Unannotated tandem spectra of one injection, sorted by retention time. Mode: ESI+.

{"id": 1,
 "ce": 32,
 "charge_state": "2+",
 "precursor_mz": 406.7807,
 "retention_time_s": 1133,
 "mz": [57.0703, 69.0335, 71.0857, 80.9479, 85.0284, 86.0953, 97.0284, 127.0383, 145.0483, 177.9661, 212.1106, 236.9915, 264.2679, 302.7914, 312.3251, 325.0975, 342.1940, 791.9603],
 "intensity": [59, 29, 41, 27, 69, 29, 100, 26, 36, 25, 26, 32, 63, 48, 34, 25, 30, 27]}

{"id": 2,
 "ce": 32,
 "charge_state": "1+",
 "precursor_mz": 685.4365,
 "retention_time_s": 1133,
 "mz": [184.0734, 236.2361, 497.5619, 670.4175, 685.4362],
 "intensity": [2, 1, 1, 1, 100]}

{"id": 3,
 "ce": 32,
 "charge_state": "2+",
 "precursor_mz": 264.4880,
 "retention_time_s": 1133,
 "mz": [74.9375, 96.9382, 128.9636, 146.9751, 210.8797, 218.4471, 220.4444, 220.9447, 227.4516, 227.9520, 229.4497, 234.4593, 234.9607, 236.4572, 236.9566, 243.4652, 243.9649, 289.9169],
 "intensity": [8, 9, 9, 19, 7, 9, 20, 8, 100, 34, 12, 49, 16, 42, 13, 17, 7, 15]}

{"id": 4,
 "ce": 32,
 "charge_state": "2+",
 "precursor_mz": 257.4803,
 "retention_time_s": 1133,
 "mz": [67.9349, 125.0271, 166.9455, 180.9615, 182.9408, 194.9760, 196.9566, 197.9574, 200.8960, 202.8865, 203.8814, 210.9722, 217.8818, 218.8819, 219.8781, 224.9899, 227.4512, 242.9944],
 "intensity": [16, 36, 14, 77, 10, 41, 63, 11, 11, 38, 14, 100, 31, 24, 19, 28, 19, 13]}

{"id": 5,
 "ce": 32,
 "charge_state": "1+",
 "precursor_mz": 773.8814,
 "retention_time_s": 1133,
 "mz": [81.0698, 86.0968, 95.0852, 109.1008, 120.9660, 124.9994, 164.0083, 164.0341, 177.1170, 184.0356, 184.0736, 184.1032, 185.0767, 186.0775, 317.8169, 439.9113, 598.8978, 731.5094],
 "intensity": [3, 10, 3, 2, 8, 8, 12, 2, 2, 4, 100, 2, 4, 3, 2, 3, 3, 3]}

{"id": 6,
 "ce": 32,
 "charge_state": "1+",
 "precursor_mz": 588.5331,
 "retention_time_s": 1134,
 "mz": [147.1199, 588.5331],
 "intensity": [1, 100]}

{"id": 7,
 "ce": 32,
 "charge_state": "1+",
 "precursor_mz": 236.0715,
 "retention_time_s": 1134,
 "mz": [51.9402, 83.9298, 104.9485, 105.0334, 106.9645, 107.9617, 108.9590, 125.9716, 127.9678, 130.9436, 174.0063, 175.9975, 176.0223, 189.9573, 193.9999, 207.9665, 208.0505, 221.9548],
 "intensity": [16, 15, 11, 15, 20, 100, 20, 36, 13, 15, 79, 20, 36, 11, 11, 11, 19, 15]}

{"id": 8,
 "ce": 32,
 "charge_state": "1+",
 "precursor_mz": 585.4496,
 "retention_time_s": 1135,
 "mz": [65.0459, 80.9475, 171.9290, 186.9436, 217.7605, 230.9344, 270.2822, 286.9599, 287.9600, 288.9628, 477.4820, 529.3931, 585.4501],
 "intensity": [3, 3, 2, 3, 2, 12, 2, 19, 9, 4, 2, 3, 100]}

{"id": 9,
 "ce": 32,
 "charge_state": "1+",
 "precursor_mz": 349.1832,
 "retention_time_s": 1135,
 "mz": [64.9772, 80.9479, 139.0148, 182.8699, 199.8697, 200.8793, 201.8804, 215.0231, 216.8752, 217.8810, 218.8914, 232.9012, 268.9915, 272.9818, 302.9457, 320.9585, 338.9676, 349.1831],
 "intensity": [1, 1, 1, 1, 1, 6, 1, 1, 5, 1, 6, 1, 1, 6, 6, 9, 1, 100]}

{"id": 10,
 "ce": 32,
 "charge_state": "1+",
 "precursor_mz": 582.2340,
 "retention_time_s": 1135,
 "mz": [80.9476, 185.9456, 203.9556, 227.9360, 228.9401, 229.9360, 241.9711, 283.9619, 285.9619, 312.8542, 315.9760, 552.2267],
 "intensity": [4, 15, 3, 8, 10, 28, 22, 10, 100, 3, 10, 16]}

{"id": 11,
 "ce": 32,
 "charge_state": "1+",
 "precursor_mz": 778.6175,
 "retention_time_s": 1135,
 "mz": [184.0748, 185.0429, 203.0531, 598.5562, 616.5655, 778.6175],
 "intensity": [1, 1, 1, 1, 1, 100]}

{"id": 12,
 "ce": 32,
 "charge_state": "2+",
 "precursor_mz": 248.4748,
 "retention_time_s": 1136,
 "mz": [96.9379, 146.9750, 147.9910, 159.0654, 186.0073, 188.0215, 189.0079, 216.0176, 220.4449, 220.9482, 227.4519, 227.9501, 229.4503, 233.1549, 234.0299, 235.0155, 236.4576, 289.9174],
 "intensity": [18, 28, 30, 48, 18, 64, 29, 15, 41, 13, 100, 32, 22, 23, 26, 15, 44, 20]}

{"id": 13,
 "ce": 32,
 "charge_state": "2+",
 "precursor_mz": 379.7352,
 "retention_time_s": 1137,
 "mz": [57.0702, 69.0701, 71.0857, 85.1013, 95.0855, 100.1122, 228.9419, 229.9379, 258.6127, 259.1148, 260.1110, 347.1689, 350.9042, 473.1714, 474.1711, 476.1706, 494.2140, 495.2194],
 "intensity": [54, 13, 33, 17, 18, 42, 13, 12, 22, 35, 100, 12, 12, 12, 16, 22, 14, 14]}

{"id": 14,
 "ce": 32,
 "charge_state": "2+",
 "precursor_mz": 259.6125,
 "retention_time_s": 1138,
 "mz": [51.9405, 67.9353, 185.0287, 197.0294, 199.9550, 201.0265, 201.8663, 203.8805, 215.0403, 216.0428, 218.8677, 219.8761, 227.0498, 228.9379, 229.9383, 231.0378, 245.0506, 246.0529],
 "intensity": [6, 8, 17, 14, 10, 6, 28, 9, 84, 10, 21, 55, 8, 10, 9, 7, 100, 14]}

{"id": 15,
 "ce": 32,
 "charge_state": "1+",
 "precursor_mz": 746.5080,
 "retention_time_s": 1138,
 "mz": [60.0808, 82.9388, 86.0965, 124.9377, 124.9999, 142.9487, 167.9798, 182.9794, 184.0735, 185.0766, 185.9905, 186.0782, 226.0212, 327.2290, 399.2285, 421.2101, 703.4636, 746.5068],
 "intensity": [1, 2, 10, 37, 7, 8, 53, 6, 100, 15, 15, 2, 8, 2, 2, 2, 5, 61]}

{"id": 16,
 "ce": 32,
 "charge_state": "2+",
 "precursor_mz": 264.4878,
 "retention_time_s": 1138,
 "mz": [74.9378, 96.9377, 128.9639, 146.9749, 209.8770, 218.4474, 220.4438, 220.9433, 227.4514, 227.9522, 229.4484, 234.4596, 234.9605, 236.4569, 236.9573, 241.8596, 243.4651, 289.9168],
 "intensity": [9, 10, 10, 17, 6, 8, 25, 7, 100, 38, 9, 53, 16, 50, 13, 6, 17, 14]}

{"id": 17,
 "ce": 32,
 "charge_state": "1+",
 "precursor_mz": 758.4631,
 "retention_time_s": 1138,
 "mz": [86.0961, 184.0737, 189.0057, 195.9666, 197.9455, 203.0221, 215.0206, 215.9570, 217.0375, 223.9612, 241.9730, 253.9725, 279.2701, 339.1826, 494.2180, 561.5187, 635.4500, 758.4675],
 "intensity": [9, 100, 6, 7, 7, 9, 7, 7, 21, 8, 15, 16, 7, 6, 22, 6, 8, 7]}

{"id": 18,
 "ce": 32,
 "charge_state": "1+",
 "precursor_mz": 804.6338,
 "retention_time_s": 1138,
 "mz": [86.0963, 124.9379, 142.9483, 167.9797, 184.0729, 185.0769, 185.9902, 201.1378, 201.1790, 203.0517, 216.0457, 226.0224, 302.7761, 624.5795, 691.6591, 746.5090, 804.6323],
 "intensity": [1, 3, 1, 5, 6, 1, 1, 1, 1, 1, 1, 1, 1, 1, 1, 10, 100]}

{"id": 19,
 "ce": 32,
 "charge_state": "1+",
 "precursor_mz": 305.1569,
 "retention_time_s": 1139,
 "mz": [51.9403, 67.9350, 84.9379, 201.8657, 202.8734, 203.8795, 216.8891, 217.8577, 218.8680, 219.8749, 220.8839, 221.8851, 230.8678, 232.8831, 234.8996, 242.9048, 290.9627, 305.1577],
 "intensity": [11, 18, 5, 20, 50, 15, 8, 5, 57, 21, 73, 7, 6, 5, 13, 11, 21, 100]}

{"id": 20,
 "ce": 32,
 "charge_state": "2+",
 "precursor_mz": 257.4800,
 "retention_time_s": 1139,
 "mz": [67.9351, 125.0273, 166.9451, 180.9612, 194.9753, 196.9559, 197.9582, 202.8854, 203.8819, 210.9722, 216.8941, 217.8860, 218.8810, 219.8804, 224.9880, 227.4532, 228.9823, 243.0008],
 "intensity": [16, 35, 18, 78, 53, 78, 16, 49, 13, 100, 14, 36, 45, 15, 28, 24, 19, 19]}

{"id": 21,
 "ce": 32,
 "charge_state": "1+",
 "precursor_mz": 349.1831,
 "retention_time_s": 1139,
 "mz": [72.9363, 82.9438, 139.0163, 169.0743, 198.8631, 199.8696, 200.8790, 201.8875, 216.8753, 217.8782, 218.8905, 232.9064, 272.9813, 302.9463, 320.9576, 321.9583, 330.9786, 349.1832],
 "intensity": [1, 1, 2, 1, 1, 1, 7, 1, 5, 1, 6, 1, 7, 8, 9, 1, 1, 100]}

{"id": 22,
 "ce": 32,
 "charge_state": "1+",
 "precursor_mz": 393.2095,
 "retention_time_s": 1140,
 "mz": [149.0599, 302.8163, 349.4077, 353.1767, 353.6821, 393.2069],
 "intensity": [2, 2, 2, 2, 2, 100]}

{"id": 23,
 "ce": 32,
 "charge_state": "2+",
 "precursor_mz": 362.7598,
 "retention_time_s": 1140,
 "mz": [78.9244, 89.2392, 90.9765, 152.0958, 158.9646, 200.8792, 216.8718, 218.8882, 302.7846, 316.9236, 334.9370, 348.9319],
 "intensity": [8, 10, 18, 8, 11, 25, 37, 9, 13, 16, 100, 12]}

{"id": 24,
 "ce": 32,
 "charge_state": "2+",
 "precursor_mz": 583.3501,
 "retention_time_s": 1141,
 "mz": [85.0284, 91.0392, 97.0286, 200.9692, 230.9340, 236.9920, 264.2684, 265.2723, 278.9995, 279.9995, 286.9606, 381.0317, 382.0318, 411.7919, 412.2901, 492.8179, 553.2222, 604.6024],
 "intensity": [12, 10, 13, 9, 13, 11, 100, 15, 12, 9, 19, 10, 11, 10, 10, 8, 9, 13]}

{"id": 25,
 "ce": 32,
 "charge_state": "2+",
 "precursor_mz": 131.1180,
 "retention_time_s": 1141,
 "mz": [54.9475, 55.9458, 68.9428, 69.9429, 84.9376, 86.0968, 99.9352, 100.9323, 102.9484, 102.9681, 113.9402, 116.9652, 116.9850, 117.9462, 118.9432, 119.9457, 128.9396, 131.1178],
 "intensity": [3, 5, 100, 8, 25, 4, 22, 8, 9, 3, 3, 8, 3, 11, 27, 3, 4, 18]}

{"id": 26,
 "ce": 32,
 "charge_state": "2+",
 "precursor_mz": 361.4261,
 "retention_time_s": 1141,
 "mz": [75.5832, 90.9763, 186.9849, 206.8680, 208.8837, 245.0539, 302.7740, 312.9745, 328.9176, 332.8976, 342.9887, 346.9295, 349.4036, 349.9092, 353.1780, 353.6757, 377.2502, 494.4981],
 "intensity": [16, 32, 46, 27, 27, 30, 20, 24, 20, 40, 27, 84, 43, 37, 100, 50, 19, 18]}

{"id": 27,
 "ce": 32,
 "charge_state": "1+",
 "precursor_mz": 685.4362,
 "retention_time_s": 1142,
 "mz": [670.4039, 685.4360],
 "intensity": [1, 100]}

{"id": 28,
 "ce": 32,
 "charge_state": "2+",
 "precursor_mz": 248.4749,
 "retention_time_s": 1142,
 "mz": [96.9376, 99.0440, 115.0746, 146.9740, 147.9892, 159.0655, 186.0062, 188.0224, 189.0059, 220.4446, 220.9439, 227.4513, 227.9525, 229.4490, 233.1526, 234.0265, 236.4571, 289.9167],
 "intensity": [20, 22, 17, 40, 27, 43, 20, 65, 26, 60, 18, 100, 37, 27, 19, 26, 46, 29]}

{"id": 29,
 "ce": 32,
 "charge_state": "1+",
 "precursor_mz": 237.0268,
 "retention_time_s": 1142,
 "mz": [71.0493, 73.0469, 76.9330, 93.9358, 94.9435, 106.9436, 108.9593, 122.9744, 126.9698, 148.9719, 150.9899, 160.9753, 191.0194, 205.0021, 207.0674, 209.0337, 222.9543, 223.0639],
 "intensity": [20, 12, 10, 10, 9, 53, 100, 11, 11, 10, 12, 9, 14, 10, 13, 15, 16, 57]}

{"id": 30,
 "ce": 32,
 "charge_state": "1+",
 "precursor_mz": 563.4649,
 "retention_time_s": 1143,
 "mz": [54.9416, 57.0700, 69.0701, 81.0698, 83.0853, 97.1016, 104.1073, 200.8334, 304.8251, 384.3668, 563.4699],
 "intensity": [2, 2, 4, 2, 3, 3, 2, 2, 2, 2, 100]}

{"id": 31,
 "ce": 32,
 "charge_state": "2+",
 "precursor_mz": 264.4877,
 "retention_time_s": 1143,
 "mz": [74.9376, 96.9377, 128.9642, 146.9744, 209.8780, 218.4456, 220.4440, 220.9449, 227.4515, 227.9517, 229.4495, 234.4595, 234.9603, 236.4569, 236.9565, 241.8583, 243.4653, 289.9176],
 "intensity": [7, 9, 8, 20, 7, 7, 22, 9, 100, 33, 11, 49, 15, 42, 16, 6, 15, 14]}

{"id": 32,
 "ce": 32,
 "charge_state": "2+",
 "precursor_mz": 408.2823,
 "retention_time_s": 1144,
 "mz": [57.0701, 86.0967, 93.0705, 104.1071, 184.0736, 256.0037, 259.0029, 264.2677, 293.1523, 352.6785, 353.1797, 359.6917, 391.8108, 392.3087, 398.7786, 399.2796, 399.7788, 400.8153],
 "intensity": [15, 21, 11, 13, 100, 14, 12, 10, 17, 56, 56, 17, 18, 13, 54, 19, 23, 17]}

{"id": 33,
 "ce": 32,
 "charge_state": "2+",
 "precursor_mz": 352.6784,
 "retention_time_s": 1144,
 "mz": [57.0702, 191.1430, 203.8737, 221.8850, 230.0599, 246.0916, 262.0480, 271.1097, 278.0804, 305.9445, 306.9413, 323.9544, 324.6477, 324.9563, 344.6616, 352.6786, 403.2036, 459.2657],
 "intensity": [10, 13, 9, 7, 7, 6, 13, 7, 18, 14, 6, 18, 15, 6, 8, 100, 15, 18]}

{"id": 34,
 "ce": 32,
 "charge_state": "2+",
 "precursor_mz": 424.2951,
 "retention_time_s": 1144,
 "mz": [86.0965, 104.1073, 125.0004, 184.0736, 256.0022, 259.0015, 264.2690, 293.1520, 293.6544, 294.1590, 300.1604, 398.7762, 399.2777, 399.7766, 408.2861, 408.7824, 415.7903, 552.3132],
 "intensity": [13, 4, 6, 100, 4, 7, 6, 23, 6, 14, 7, 19, 29, 36, 5, 9, 6, 4]}

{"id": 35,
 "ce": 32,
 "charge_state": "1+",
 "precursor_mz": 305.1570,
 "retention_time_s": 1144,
 "mz": [51.9403, 67.9350, 84.9375, 102.9484, 201.8656, 202.8734, 203.8791, 216.8899, 217.8570, 218.8682, 219.8746, 220.8840, 221.8842, 230.8660, 234.8997, 242.9059, 290.9626, 305.1577],
 "intensity": [9, 16, 5, 4, 19, 47, 15, 8, 4, 54, 20, 72, 7, 5, 11, 10, 21, 100]}

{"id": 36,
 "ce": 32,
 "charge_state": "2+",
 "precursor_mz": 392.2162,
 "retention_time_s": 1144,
 "mz": [57.0702, 147.1171, 149.0612, 191.1435, 262.0498, 278.0797, 279.0806, 324.6472, 344.6629, 352.6784, 353.1787, 353.6783, 359.6932, 360.6928, 377.7370, 378.2394, 403.2047, 459.2685],
 "intensity": [9, 10, 4, 3, 4, 5, 4, 3, 4, 100, 74, 3, 5, 3, 5, 3, 6, 7]}

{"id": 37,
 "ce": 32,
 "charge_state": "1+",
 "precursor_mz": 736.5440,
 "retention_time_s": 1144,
 "mz": [74.0965, 184.0746, 383.1407, 495.2710, 607.3907],
 "intensity": [100, 2, 1, 1, 1]}

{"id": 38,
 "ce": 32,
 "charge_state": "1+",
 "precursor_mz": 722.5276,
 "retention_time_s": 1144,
 "mz": [59.0593, 60.0547, 60.0797, 69.0690, 81.0687, 83.0845, 95.0845, 97.1003, 146.9819, 147.0089, 184.0716, 264.2671, 302.7717, 336.3263, 558.5612, 576.5699, 598.5539, 599.5562],
 "intensity": [12, 4, 49, 1, 1, 1, 1, 1, 44, 1, 2, 2, 1, 4, 3, 1, 100, 1]}

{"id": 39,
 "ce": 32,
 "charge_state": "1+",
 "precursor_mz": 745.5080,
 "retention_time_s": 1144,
 "mz": [82.9451, 83.0604, 86.0965, 123.8826, 125.0021, 184.0735, 185.0762, 197.8138, 216.1411, 266.8131, 302.8237],
 "intensity": [2, 100, 2, 1, 2, 29, 2, 1, 1, 1, 1]}

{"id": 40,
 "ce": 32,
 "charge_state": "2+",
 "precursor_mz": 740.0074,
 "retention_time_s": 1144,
 "mz": [184.0735, 264.2685, 336.3246, 451.7222, 452.2235, 495.2676, 558.5596, 576.5712, 700.9642, 701.4624, 730.0557, 730.5079, 730.9978, 731.4874, 740.0049, 787.3068, 843.3682, 844.3655],
 "intensity": [55, 26, 7, 10, 9, 6, 11, 8, 8, 10, 9, 66, 68, 38, 100, 6, 23, 12]}

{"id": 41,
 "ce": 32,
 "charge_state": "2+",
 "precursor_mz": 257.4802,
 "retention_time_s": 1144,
 "mz": [51.9405, 125.0262, 166.9473, 180.9615, 194.9768, 196.9565, 197.9578, 202.8866, 203.8854, 210.9718, 214.9693, 216.8898, 217.8816, 218.8806, 219.8802, 224.9890, 227.4540, 243.0005],
 "intensity": [13, 40, 14, 77, 45, 83, 13, 37, 13, 100, 15, 12, 34, 33, 16, 29, 21, 18]}

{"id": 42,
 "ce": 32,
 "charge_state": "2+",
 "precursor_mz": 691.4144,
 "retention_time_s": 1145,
 "mz": [147.1156, 420.0954, 423.1671, 479.2336, 535.2907, 552.1923, 591.3573, 592.2193, 608.2531, 647.4248, 648.2470, 648.4346, 662.4431, 664.3054, 691.4093, 704.3423, 720.3779, 721.3713],
 "intensity": [5, 4, 6, 9, 9, 10, 8, 9, 5, 55, 5, 8, 5, 10, 100, 11, 24, 7]}

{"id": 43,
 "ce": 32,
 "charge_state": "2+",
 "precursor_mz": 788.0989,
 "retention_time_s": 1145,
 "mz": [124.9999, 184.0735, 185.0767, 258.0040, 264.2685, 320.3311, 336.3261, 491.3114, 499.8166, 500.3160, 558.5618, 576.5710, 577.3298, 578.3300, 579.3265, 779.0942, 788.0952, 815.5607],
 "intensity": [7, 100, 4, 4, 6, 3, 4, 4, 9, 7, 7, 9, 23, 11, 4, 4, 34, 3]}

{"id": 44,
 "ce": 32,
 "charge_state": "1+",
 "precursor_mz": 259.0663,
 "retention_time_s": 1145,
 "mz": [51.9406, 67.9354, 167.0188, 170.1178, 183.0164, 185.0295, 197.0310, 201.0274, 201.8650, 203.8815, 213.0311, 215.0403, 218.8684, 219.8756, 220.8843, 227.0460, 231.0385, 245.0508],
 "intensity": [4, 7, 9, 4, 6, 30, 15, 6, 9, 6, 4, 97, 21, 18, 6, 6, 6, 100]}

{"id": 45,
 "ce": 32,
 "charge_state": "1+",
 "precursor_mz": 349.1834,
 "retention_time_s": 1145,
 "mz": [200.8798, 201.8866, 216.8733, 217.8800, 218.8904, 240.9064, 270.0045, 272.9799, 302.9479, 320.9594, 338.9662, 349.1834],
 "intensity": [6, 1, 5, 1, 6, 1, 1, 4, 6, 8, 1, 100]}

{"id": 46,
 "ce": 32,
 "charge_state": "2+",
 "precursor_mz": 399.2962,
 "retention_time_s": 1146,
 "mz": [57.0701, 86.0962, 124.9997, 162.9468, 180.9584, 184.0362, 184.0738, 198.9672, 243.6383, 256.0051, 264.2699, 293.1513, 293.6548, 294.1599, 300.1597, 384.9621, 390.2910, 390.7905],
 "intensity": [8, 17, 6, 5, 10, 4, 100, 6, 5, 9, 16, 20, 8, 8, 5, 5, 36, 16]}

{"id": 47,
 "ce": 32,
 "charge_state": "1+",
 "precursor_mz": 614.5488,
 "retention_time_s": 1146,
 "mz": [68.2790, 81.2586, 136.3196, 302.8033, 614.5482],
 "intensity": [3, 1, 1, 2, 100]}

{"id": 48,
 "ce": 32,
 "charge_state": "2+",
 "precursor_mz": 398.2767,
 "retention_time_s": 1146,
 "mz": [57.0701, 67.0552, 86.0963, 147.1170, 184.0740, 196.9306, 206.3785, 255.0096, 256.0027, 264.2669, 302.7665, 302.8323, 352.6805, 353.1842, 353.6751, 354.1797, 414.2986, 604.3180],
 "intensity": [35, 12, 31, 23, 100, 13, 14, 15, 88, 18, 13, 12, 24, 14, 54, 17, 16, 12]}

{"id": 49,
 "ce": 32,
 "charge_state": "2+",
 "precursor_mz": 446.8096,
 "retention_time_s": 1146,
 "mz": [86.0964, 104.1070, 184.0372, 184.0738, 259.0025, 264.2705, 293.1524, 294.1582, 294.6646, 346.2123, 399.2767, 399.7756, 400.2745, 408.2824, 408.7816, 409.2842, 415.7923, 432.8959],
 "intensity": [12, 5, 5, 100, 7, 6, 15, 16, 5, 5, 30, 19, 18, 8, 11, 7, 7, 5]}

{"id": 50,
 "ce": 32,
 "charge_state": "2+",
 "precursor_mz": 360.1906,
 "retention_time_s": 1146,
 "mz": [57.0705, 67.3179, 72.9366, 90.9765, 206.8663, 209.6270, 266.9830, 298.3148, 301.7906, 332.9012, 342.9896, 346.9336, 352.6778, 353.1796, 403.1988, 459.2606],
 "intensity": [9, 6, 7, 7, 7, 6, 17, 9, 9, 11, 11, 16, 100, 61, 8, 14]}

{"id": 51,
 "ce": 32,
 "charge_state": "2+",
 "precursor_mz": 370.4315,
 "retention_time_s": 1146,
 "mz": [202.8737, 218.8680, 220.8848, 286.9345, 292.9212, 304.9420, 310.9330, 311.2938, 322.9529, 324.9505, 328.9428, 333.3934, 335.3918, 336.9697, 341.8908, 342.4031, 342.8929, 349.4109],
 "intensity": [57, 27, 25, 15, 17, 90, 49, 47, 100, 26, 13, 9, 22, 15, 8, 13, 15, 11]}

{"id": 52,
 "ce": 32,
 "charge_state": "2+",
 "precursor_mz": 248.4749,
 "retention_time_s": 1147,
 "mz": [96.9374, 115.0755, 146.9749, 147.9910, 159.0650, 186.0078, 188.0233, 189.0069, 220.4452, 220.9461, 227.4520, 227.9515, 229.4495, 233.1543, 234.0272, 234.4603, 236.4568, 289.9188],
 "intensity": [18, 18, 41, 24, 43, 15, 54, 30, 34, 18, 100, 36, 19, 15, 36, 18, 58, 29]}

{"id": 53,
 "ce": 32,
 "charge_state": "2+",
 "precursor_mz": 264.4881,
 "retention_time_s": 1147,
 "mz": [96.9377, 128.9636, 146.9747, 210.8778, 218.4481, 220.4442, 220.9445, 227.4517, 227.9518, 229.4490, 234.4593, 234.9597, 236.4570, 236.9567, 241.8615, 243.4652, 243.9635, 289.9182],
 "intensity": [9, 9, 18, 5, 8, 22, 7, 100, 32, 12, 45, 16, 42, 14, 6, 16, 6, 15]}

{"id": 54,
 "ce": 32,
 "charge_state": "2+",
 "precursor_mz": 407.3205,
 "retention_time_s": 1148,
 "mz": [57.0700, 67.0541, 79.0541, 86.0959, 93.0700, 95.0854, 104.1074, 184.0733, 255.0058, 256.0033, 382.3050, 391.3073, 391.8045, 397.7795, 398.2765, 398.7765, 400.3125, 400.8102],
 "intensity": [11, 12, 13, 15, 17, 12, 16, 25, 12, 39, 21, 34, 13, 33, 100, 32, 24, 10]}

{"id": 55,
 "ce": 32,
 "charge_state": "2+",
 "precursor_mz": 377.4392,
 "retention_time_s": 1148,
 "mz": [202.8715, 278.9414, 296.9515, 298.9489, 316.9592, 321.3776, 328.4029, 328.9018, 337.4055, 340.4046, 340.9025, 346.9156, 347.4092, 348.9123, 349.4076, 349.9080, 356.4172, 358.4105],
 "intensity": [10, 10, 18, 8, 14, 12, 17, 11, 11, 29, 13, 9, 11, 14, 100, 43, 15, 19]}

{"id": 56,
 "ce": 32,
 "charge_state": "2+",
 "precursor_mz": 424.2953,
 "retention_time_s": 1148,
 "mz": [86.0965, 104.1071, 124.9999, 184.0736, 256.0031, 259.0012, 279.1362, 280.1443, 286.1436, 293.1527, 294.1595, 398.7763, 399.2774, 399.7766, 408.2839, 408.7820, 415.7889, 614.4785],
 "intensity": [12, 4, 5, 100, 5, 7, 11, 8, 5, 13, 10, 22, 35, 43, 5, 10, 7, 4]}

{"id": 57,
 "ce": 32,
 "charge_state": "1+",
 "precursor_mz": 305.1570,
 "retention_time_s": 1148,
 "mz": [51.9403, 67.9350, 84.9378, 201.8655, 202.8733, 203.8802, 216.8893, 217.8566, 218.8681, 219.8749, 220.8840, 221.8844, 230.8674, 234.8999, 242.9057, 276.8515, 290.9626, 305.1578],
 "intensity": [10, 18, 6, 20, 51, 16, 9, 5, 57, 22, 76, 8, 7, 10, 10, 5, 23, 100]}

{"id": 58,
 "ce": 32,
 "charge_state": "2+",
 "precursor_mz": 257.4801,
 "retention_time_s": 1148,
 "mz": [125.0270, 140.0687, 166.9452, 180.9618, 182.9413, 194.9776, 196.9562, 197.9584, 199.8730, 202.8852, 210.9717, 214.9671, 217.8824, 218.8805, 219.8819, 224.9871, 227.4530, 242.9993],
 "intensity": [39, 15, 11, 69, 12, 37, 58, 12, 13, 45, 100, 12, 19, 30, 17, 29, 18, 17]}

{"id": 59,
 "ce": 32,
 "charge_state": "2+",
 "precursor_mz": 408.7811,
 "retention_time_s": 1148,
 "mz": [86.0960, 93.0704, 104.1065, 124.9996, 184.0737, 259.0019, 279.1346, 280.1423, 293.1533, 294.1575, 353.1793, 392.3064, 398.7764, 399.2771, 399.7756, 400.2770, 401.3088, 408.7861],
 "intensity": [17, 6, 9, 8, 100, 9, 10, 6, 7, 7, 8, 10, 6, 19, 24, 13, 12, 8]}

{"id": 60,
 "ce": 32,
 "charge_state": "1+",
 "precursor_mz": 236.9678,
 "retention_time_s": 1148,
 "mz": [71.0491, 76.9331, 93.9361, 94.9432, 106.9436, 108.9593, 120.9596, 122.9746, 126.9697, 148.9724, 150.9908, 189.0061, 191.0195, 205.0014, 207.0688, 209.0298, 222.9542, 223.0636],
 "intensity": [24, 11, 9, 9, 49, 100, 9, 10, 12, 15, 13, 9, 20, 12, 12, 14, 15, 48]}

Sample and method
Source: Homo sapiens
MS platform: Thermo Q Exactive HF-X Orbitrap
Sample: clinical group: low semen quality; birth outcome: Live birth; material: seminal plasma; chromatography: Reversed phase; Acquity UPLC HSS T3 C18 (100 x 2.1mm, 1.8um); seminal quality: LSQ
Dataset: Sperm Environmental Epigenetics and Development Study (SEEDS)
